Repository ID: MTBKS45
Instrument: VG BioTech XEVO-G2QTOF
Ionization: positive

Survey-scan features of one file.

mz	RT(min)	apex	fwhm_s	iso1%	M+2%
155.034	2.87	4.4e2	2	-	-
133.052	2.87	2.6e2	1	-	-
358.099	2.88	3.0e2	2	-	-
395.013	2.88	5.4e2	1	-	-
536.128	2.89	3.8e2	1	-	-
182.983	2.90	3.2e2	1	-	-
114.039	2.90	3.0e2	1	-	-
405.103	2.91	2.9e2	1	-	-
131.049	2.91	2.6e2	1	-	-
395.015	2.91	6.0e2	1	-	-
191.036	2.91	3.6e2	3	-	-
158.004	2.91	3.0e2	1	-	-
162.038	2.91	4.4e2	1	-	-
188.069	2.92	3.7e2	1	-	-
111.019	2.93	3.9e2	2	-	-
178.087	2.93	3.0e2	1	-	-
158.002	2.93	3.9e2	2	-	-
186.956	2.95	6.0e2	5	-	-
110.020	2.95	4.4e2	2	-	-
158.082	2.95	3.5e2	2	-	-
130.966	2.96	4.7e2	3	-	-
158.004	2.97	3.6e2	3	-	-
128.951	2.97	2.8e2	3	-	-
199.986	2.97	2.7e2	1	-	-
179.113	2.98	3.3e2	2	-	-
158.000	2.99	3.6e2	1	-	-
112.017	2.99	3.1e2	1	-	-
130.967	3.00	4.1e2	3	-	-
182.985	3.00	2.8e2	4	-	-
110.022	3.01	5.3e2	1	-	-
440.033	3.02	3.3e2	1	-	-
425.088	3.02	5.2e2	1	-	-
141.959	3.02	3.5e2	2	-	-
404.154	3.02	5.2e2	2	-	-
226.079	3.02	3.0e2	1	-	-
467.074	3.02	6.2e2	2	-	-
208.067	3.02	4.4e2	1	-	-
452.122	3.03	2.7e2	1	-	-
381.143	3.03	5.6e2	3	-	-
416.157	3.03	6.2e2	3	-	-
204.125	3.04	2.9e2	2	-	-
234.043	3.04	3.5e2	2	-	-
234.099	3.04	2.7e2	2	-	-
110.017	3.04	2.8e2	0	-	-
452.117	3.04	3.7e2	1	28	-
548.041	3.05	4.3e2	2	-	-
862.218	3.05	3.0e2	2	-	-
203.126	3.06	3.0e2	1	-	-
862.242	3.06	2.8e2	1	46	-
502.993	3.06	4.2e2	1	-	-
817.173	3.06	2.8e2	2	54	-
189.048	3.07	3.5e2	3	-	-
174.035	3.07	2.8e2	1	-	-
235.075	3.07	3.5e2	2	-	-
239.050	3.07	3.4e2	3	19	-
423.031	3.07	3.4e2	2	-	-
131.069	3.07	5.7e2	3	-	-
498.171	3.07	5.3e2	2	-	-
249.087	3.07	4.0e2	2	-	-
277.166	3.07	3.8e2	3	-	-
502.986	3.07	5.0e2	2	-	-
407.075	3.10	3.6e2	2	-	-
757.232	3.10	4.3e2	1	39	-
502.981	3.11	2.8e2	2	-	-
128.949	3.12	2.8e2	1	-	-
252.114	3.12	3.3e2	1	-	-
130.966	3.13	5.3e2	1	-	-
112.018	3.14	2.9e2	1	-	-
141.959	3.14	3.5e2	2	-	-
130.968	3.15	3.8e2	1	-	-
128.948	3.15	2.8e2	1	-	-
112.017	3.17	3.1e2	2	-	-
339.117	3.17	3.5e2	0	-	-
130.161	3.18	3.1e2	1	-	-
130.158	3.19	3.3e2	1	-	-
158.003	3.20	3.6e2	3	-	-
182.985	3.21	3.4e2	1	-	-
141.958	3.21	3.5e2	2	-	-
158.006	3.21	3.8e2	1	-	-
171.993	3.21	2.9e2	0	-	-
141.960	3.23	3.2e2	2	-	-
130.966	3.23	5.3e2	2	-	-
422.140	3.24	5.8e2	1	-	-
434.126	3.24	3.5e2	1	-	-
128.951	3.25	4.0e2	1	-	-
422.135	3.25	5.7e2	1	25	-
369.116	3.26	3.8e2	2	-	-
743.223	3.26	4.2e2	1	-	-
158.003	3.26	3.8e2	4	-	-
130.968	3.27	3.1e2	1	-	-
354.138	3.27	3.1e2	2	-	-
141.960	3.28	3.4e2	1	-	-
374.117	3.28	2.6e2	2	-	-
112.017	3.28	2.6e2	2	-	-
158.000	3.29	2.9e2	1	-	-
374.123	3.29	3.5e2	2	-	-
130.964	3.30	3.2e2	1	-	-
381.226	3.30	3.0e2	2	-	-
433.117	3.30	3.4e2	1	-	-
110.020	3.30	5.6e2	4	-	-
174.112	3.31	5.1e2	1	-	-
433.110	3.31	2.7e2	1	-	-
385.049	3.32	2.8e2	1	-	-
385.056	3.33	3.8e2	2	-	-
369.119	3.33	2.8e2	2	-	-
128.952	3.33	2.6e2	1	-	-
364.126	3.34	2.7e2	1	-	-
386.116	3.35	6.2e2	1	-	-
441.043	3.35	3.9e2	1	-	-
182.986	3.35	4.5e2	1	-	-
141.956	3.35	3.9e2	2	-	-
432.189	3.36	5.9e2	2	-	-
279.097	3.36	3.0e2	1	-	-
665.111	3.36	2.9e2	1	-	-
387.122	3.36	4.3e2	1	-	-
664.107	3.36	3.8e2	1	-	-
608.152	3.37	2.8e2	1	33	-
607.148	3.37	3.4e2	1	44	-
414.089	3.37	3.5e2	1	-	-
795.230	3.37	2.7e2	2	-	-
404.158	3.37	5.6e2	2	-	-
432.180	3.37	3.2e2	1	-	-
409.112	3.37	3.8e2	2	-	-
209.069	3.37	2.7e2	2	-	-
175.119	3.37	2.6e2	1	-	-
426.090	3.38	4.1e2	1	-	-
487.054	3.38	3.2e2	2	25	-
426.085	3.39	2.8e2	0	-	-
409.106	3.39	2.7e2	2	-	-
141.959	3.39	3.4e2	2	-	-
226.083	3.39	4.8e2	1	-	-
386.118	3.39	3.5e2	1	-	-
308.112	3.40	4.2e2	1	-	-
182.985	3.40	3.7e2	5	-	-
441.038	3.40	2.7e2	1	-	-
538.193	3.40	6.1e2	1	-	-
419.703	3.40	2.9e2	1	-	-
154.993	3.41	2.8e2	1	-	-
538.203	3.41	4.1e2	1	-	-
356.119	3.41	2.6e2	1	-	-
189.126	3.41	3.3e2	1	-	-
175.150	3.41	2.8e2	2	-	-
130.965	3.42	3.6e2	1	-	-
179.070	3.42	4.0e2	2	-	-
440.112	3.43	3.4e2	1	-	-
128.952	3.43	2.6e2	2	-	-
538.192	3.43	4.5e2	2	-	-
443.097	3.43	4.2e2	1	-	-
147.045	3.43	3.2e2	1	-	-
123.119	3.43	3.8e2	1	-	-
225.149	3.43	5.5e2	2	22	-
356.125	3.43	4.3e2	1	-	-
217.108	3.43	2.6e2	3	-	-
194.074	3.43	5.0e2	1	-	-
373.131	3.43	3.4e2	0	-	-
422.164	3.44	2.9e2	1	-	-
611.165	3.44	5.3e2	2	-	-
186.954	3.44	3.8e2	1	-	-
355.116	3.44	3.8e2	2	-	-
373.128	3.45	4.7e2	1	-	-
355.181	3.45	2.9e2	1	-	-
194.069	3.45	2.7e2	1	-	-
141.961	3.46	3.1e2	3	-	-
227.163	3.46	2.8e2	2	-	-
612.165	3.46	2.9e2	1	-	-
186.956	3.46	5.4e2	3	-	-
226.078	3.46	3.1e2	2	-	-
128.950	3.46	2.8e2	2	-	-
425.084	3.47	5.0e2	2	-	-
182.989	3.47	3.0e2	1	-	-
208.069	3.48	5.4e2	2	-	-
432.188	3.48	3.7e2	1	-	-
209.159	3.48	3.1e2	1	-	-
130.966	3.48	5.4e2	4	-	-
432.258	3.48	3.3e2	1	-	-
110.020	3.48	5.5e2	7	-	-
111.022	3.49	3.6e2	1	-	-
425.074	3.49	3.3e2	1	-	-
209.155	3.49	2.8e2	0	-	-
404.150	3.49	3.9e2	2	-	-
186.959	3.50	4.7e2	3	-	-
158.003	3.50	3.5e2	1	-	-
437.081	3.50	2.7e2	0	-	-
382.102	3.50	2.6e2	1	-	-
177.080	3.50	4.2e2	1	-	-
355.113	3.50	3.2e2	1	-	-
161.080	3.50	4.5e2	3	-	-
437.072	3.50	2.7e2	1	-	-
111.020	3.51	3.9e2	1	-	-
355.126	3.51	2.7e2	0	-	-
269.059	3.51	2.7e2	2	-	-
219.062	3.51	3.2e2	1	-	-
373.127	3.51	2.8e2	1	-	-
141.958	3.51	3.4e2	3	-	-
130.965	3.52	3.2e2	1	-	-
373.134	3.52	2.9e2	1	-	-
130.050	3.52	2.8e2	0	-	-
112.018	3.53	2.7e2	1	-	-
355.120	3.53	4.8e2	2	27	-
154.991	3.53	3.2e2	1	-	-
208.069	3.53	3.8e2	1	-	-
627.159	3.53	3.5e2	1	-	-
215.072	3.54	4.5e2	1	-	-
1343.356	3.54	5.4e2	2	-	-
161.134	3.54	5.3e2	1	-	-
418.244	3.54	2.7e2	1	-	-
130.967	3.55	5.3e2	2	-	-
163.112	3.55	5.2e2	3	-	-
113.059	3.55	3.3e2	1	-	-
123.079	3.55	2.9e2	3	-	-
165.126	3.55	2.7e2	1	-	-
757.220	3.55	4.1e2	3	-	-
1344.346	3.55	3.1e2	1	-	-
182.986	3.55	2.9e2	0	-	-
404.226	3.55	3.6e2	2	-	-
432.251	3.55	5.2e2	1	-	-
179.142	3.55	3.4e2	1	-	-
387.209	3.55	4.9e2	1	-	-
135.117	3.55	4.5e2	1	-	-
227.166	3.55	3.1e2	2	-	-
215.077	3.56	3.2e2	0	-	-
141.958	3.56	3.6e2	1	-	-
119.086	3.56	3.2e2	1	-	-
133.102	3.56	2.8e2	1	-	-
161.131	3.56	3.8e2	1	-	-
440.113	3.57	4.6e2	2	-	-
208.145	3.58	5.4e2	1	-	-
225.147	3.59	3.5e2	1	-	-
207.072	3.59	2.8e2	1	-	-
432.251	3.59	2.9e2	1	-	-
227.153	3.59	2.7e2	1	-	-
158.003	3.60	4.1e2	3	-	-
182.984	3.61	2.6e2	1	-	-
425.154	3.61	2.7e2	1	-	-
128.951	3.62	2.8e2	4	-	-
359.171	3.62	2.7e2	1	-	-
113.963	3.62	3.4e2	1	-	-
209.158	3.64	4.3e2	1	-	-
112.018	3.64	2.9e2	2	-	-
191.144	3.65	5.0e2	2	-	-
208.069	3.65	2.8e2	2	-	-
182.987	3.65	2.6e2	1	-	-
158.005	3.65	3.5e2	2	-	-
335.163	3.66	4.8e2	1	-	-
111.023	3.66	3.3e2	1	-	-
335.160	3.67	3.9e2	0	-	-
354.122	3.67	4.9e2	1	-	-
597.171	3.67	4.8e2	2	-	-
175.149	3.67	3.3e2	1	-	-
169.978	3.68	3.0e2	2	-	-
110.018	3.68	5.3e2	2	-	-
227.165	3.69	2.8e2	2	-	-
104.033	3.70	3.2e2	2	-	-
237.192	3.70	4.1e2	2	-	-
141.959	3.70	3.5e2	1	-	-
200.091	3.70	4.4e2	2	-	-
225.149	3.71	4.8e2	1	-	-
158.003	3.71	4.8e2	1	-	-
433.121	3.71	4.0e2	1	-	-
182.984	3.71	3.1e2	1	-	-
113.964	3.72	2.8e2	1	-	-
130.967	3.72	5.0e2	3	-	-
449.105	3.72	4.5e2	1	-	-
162.055	3.73	3.8e2	2	-	-
159.963	3.73	2.9e2	1	-	-
387.200	3.73	3.2e2	1	-	-
112.019	3.73	3.1e2	4	-	-
625.173	3.73	6.1e2	1	55	-
158.001	3.74	3.3e2	1	-	-
159.044	3.75	3.8e2	1	-	-
444.301	3.75	3.5e2	1	-	-
231.049	3.75	6.2e2	2	-	-
171.149	3.76	2.8e2	0	-	-
207.140	3.76	4.7e2	1	25	-
231.052	3.76	5.6e2	2	-	-
287.062	3.76	4.0e2	1	-	-
141.961	3.76	3.4e2	3	-	-
127.040	3.77	5.6e2	1	-	-
353.168	3.77	4.2e2	1	-	-
153.127	3.77	3.0e2	1	-	-
361.091	3.77	6.2e2	2	-	-
741.224	3.77	5.1e2	2	43	-
154.991	3.77	3.1e2	1	-	-
287.057	3.78	5.1e2	1	-	-
443.305	3.78	4.4e2	1	-	-
164.019	3.79	3.7e2	2	-	-
164.022	3.79	3.6e2	2	-	-
361.093	3.79	3.3e2	1	-	-
128.949	3.79	3.3e2	2	-	-
477.190	3.80	2.6e2	1	-	-
315.134	3.81	4.4e2	2	-	-
113.963	3.82	2.7e2	2	-	-
182.985	3.82	3.0e2	1	-	-
162.093	3.83	2.7e2	1	-	-
235.185	3.84	5.1e2	1	-	-
141.960	3.84	4.5e2	1	-	-
162.098	3.84	2.9e2	1	-	-
189.128	3.84	5.2e2	3	-	-
112.017	3.84	4.2e2	2	-	-
369.188	3.84	3.0e2	2	-	-
235.182	3.85	3.7e2	3	-	-
425.160	3.85	5.3e2	3	-	-
318.138	3.85	3.9e2	1	43	-
207.066	3.85	2.8e2	2	-	-
130.967	3.85	6.0e2	1	-	-
109.065	3.86	3.2e2	1	-	-
158.003	3.86	4.7e2	5	-	-
318.143	3.86	2.7e2	1	-	-
207.142	3.87	5.7e2	1	-	-
159.963	3.87	3.0e2	1	-	-
112.019	3.87	3.2e2	3	-	-
154.990	3.87	2.8e2	2	-	-
587.171	3.89	3.2e2	1	-	-
112.017	3.90	3.5e2	2	-	-
741.222	3.90	2.7e2	1	-	-
154.992	3.91	3.4e2	2	-	-
128.950	3.92	3.0e2	1	-	-
182.986	3.93	3.6e2	3	-	-
158.001	3.93	2.7e2	1	-	-
186.962	3.94	5.4e2	1	-	-
112.017	3.95	4.8e2	0	-	-
141.959	3.95	3.1e2	2	-	-
434.129	3.95	6.1e2	1	-	-
199.989	3.96	3.7e2	1	-	-
130.008	3.96	3.2e2	1	-	-
156.966	3.96	2.6e2	1	-	-
112.019	3.97	3.9e2	1	-	-
154.990	3.97	2.7e2	1	-	-
141.962	3.98	2.9e2	2	-	-
182.987	3.98	3.1e2	3	-	-
123.081	3.99	3.2e2	3	-	-
112.018	3.99	3.2e2	1	-	-
151.073	3.99	2.8e2	2	-	-
440.113	3.99	6.1e2	1	-	-
400.122	3.99	4.1e2	1	-	-
158.005	3.99	3.0e2	1	-	-
223.134	4.00	4.6e2	2	-	-
123.080	4.00	3.5e2	2	-	-
219.060	4.00	2.6e2	1	-	-
149.096	4.00	5.8e2	2	-	-
208.143	4.00	5.5e2	1	-	-
179.145	4.00	3.4e2	1	-	-
425.163	4.00	3.3e2	1	-	-
205.044	4.01	6.0e2	1	-	-
387.202	4.01	2.6e2	1	-	-
147.117	4.01	4.6e2	3	-	-
206.052	4.01	5.0e2	2	-	-
141.959	4.01	4.5e2	2	-	-
167.106	4.01	4.2e2	2	-	-
107.085	4.01	4.0e2	2	-	-
177.047	4.01	3.6e2	1	-	-
223.134	4.02	4.4e2	1	-	-
434.116	4.02	2.8e2	1	-	-
130.969	4.02	3.0e2	1	-	-
440.106	4.03	3.2e2	1	-	-
223.138	4.03	2.9e2	1	-	-
171.993	4.03	2.6e2	0	-	-
609.179	4.04	3.6e2	2	-	-
130.966	4.04	5.8e2	8	-	-
279.093	4.06	3.2e2	1	-	-
223.134	4.06	2.6e2	1	-	-
113.963	4.06	3.1e2	1	-	-
225.151	4.06	4.7e2	1	-	-
193.086	4.06	3.1e2	1	-	-
158.003	4.07	3.9e2	3	-	-
182.986	4.07	3.2e2	1	-	-
579.164	4.07	3.1e2	1	29	-
156.966	4.07	3.0e2	1	-	-
130.007	4.08	2.7e2	1	-	-
219.099	4.09	3.3e2	2	-	-
141.960	4.12	5.0e2	2	-	-
158.001	4.12	2.7e2	0	-	-
473.203	4.13	2.6e2	1	-	-
374.143	4.13	3.2e2	1	-	-
175.146	4.13	2.6e2	1	-	-
355.121	4.14	4.2e2	1	-	-
325.110	4.14	2.9e2	2	-	-
374.141	4.14	3.2e2	1	-	-
237.113	4.15	4.2e2	1	-	-
141.958	4.15	3.7e2	2	-	-
184.987	4.15	2.7e2	1	-	-
112.017	4.15	3.6e2	2	-	-
182.985	4.16	3.5e2	6	-	-
355.118	4.16	6.2e2	5	30	-
199.986	4.17	3.3e2	1	-	-
158.003	4.17	4.6e2	1	-	-
141.958	4.18	3.8e2	3	-	-
130.967	4.18	5.6e2	3	-	-
207.138	4.18	4.4e2	3	-	-
457.109	4.19	4.1e2	2	-	-
171.994	4.19	2.8e2	1	-	-
169.979	4.19	3.0e2	2	-	-
512.211	4.19	6.1e2	2	-	-
112.017	4.20	4.7e2	1	-	-
141.959	4.21	4.0e2	1	-	-
325.111	4.21	6.3e2	1	-	-
175.038	4.21	5.5e2	0	-	-
353.174	4.21	3.6e2	1	-	-
128.951	4.21	3.3e2	2	-	-
130.966	4.22	3.3e2	0	-	-
